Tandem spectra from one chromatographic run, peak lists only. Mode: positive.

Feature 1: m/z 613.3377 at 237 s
mz,norm. int. (%)
129.1021,6
136.0779,5
167.0820,6
185.0910,10
203.1343,5
215.1401,4
280.1687,5
387.2249,15
487.2481,5
613.3372,100

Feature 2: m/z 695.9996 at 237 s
mz,norm. int. (%)
110.0717,79
120.0794,25
129.1033,20
192.1009,19
213.0984,43
235.1177,32
237.1214,100
270.1194,32
558.9387,18
601.9450,18

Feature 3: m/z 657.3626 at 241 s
mz,norm. int. (%)
156.0713,3
159.0902,2
188.1506,3
217.0793,2
565.7155,2
567.3165,2
602.0037,2
609.3211,2
655.3350,2
657.3640,100

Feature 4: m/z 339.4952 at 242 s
mz,norm. int. (%)
94.0234,68
149.1327,60
158.9837,59
233.0665,64
262.1156,61
276.1106,72
277.0893,63
313.2029,99
321.1123,87
337.6671,100

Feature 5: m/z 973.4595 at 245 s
mz,norm. int. (%)
169.0958,22
229.1494,24
315.1645,100
316.1657,45
415.1841,23
446.2005,21
500.2652,21
528.2627,43
546.2186,25
973.4583,39

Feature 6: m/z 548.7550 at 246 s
mz,norm. int. (%)
110.0719,60
129.1043,30
136.0848,44
146.1169,36
166.0602,32
192.0734,31
209.1016,100
212.1025,45
308.1665,36
538.2230,47

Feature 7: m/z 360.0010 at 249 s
mz,norm. int. (%)
129.0981,71
139.0538,48
143.0482,49
145.0379,59
189.0434,82
233.0683,65
302.0818,54
315.1464,100
317.2095,62
337.6694,51

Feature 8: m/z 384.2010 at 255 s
mz,norm. int. (%)
181.0582,14
196.0822,14
257.1259,12
279.9999,21
290.9934,13
295.1932,15
298.0896,14
360.1823,12
382.2003,31
384.2000,100

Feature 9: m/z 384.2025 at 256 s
mz,norm. int. (%)
145.0355,16
174.0717,14
207.0529,23
233.0704,22
241.0957,14
250.1122,15
272.9713,15
352.0156,15
381.6949,15
384.2008,100

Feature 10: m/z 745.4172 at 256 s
mz,norm. int. (%)
169.1368,5
173.1372,5
231.0997,6
295.0940,5
370.9254,5
478.2590,5
520.9130,5
555.3140,4
602.0122,5
745.4164,100

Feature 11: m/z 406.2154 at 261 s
mz,norm. int. (%)
110.0690,11
133.0825,10
177.1091,9
228.0752,10
228.1113,9
228.1323,9
319.1907,12
339.2195,9
349.1808,9
406.2144,100

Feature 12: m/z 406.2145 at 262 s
mz,norm. int. (%)
110.0734,17
122.0119,13
172.9381,10
186.9705,11
211.9220,11
282.1254,11
319.2369,11
337.2052,12
393.9833,11
406.2164,100

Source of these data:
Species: Homo sapiens
MS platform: maXis
Sample: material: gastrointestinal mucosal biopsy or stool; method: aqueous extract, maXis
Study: Human dataset
Keywords: Human, Gastrointestinal tract
MassIVE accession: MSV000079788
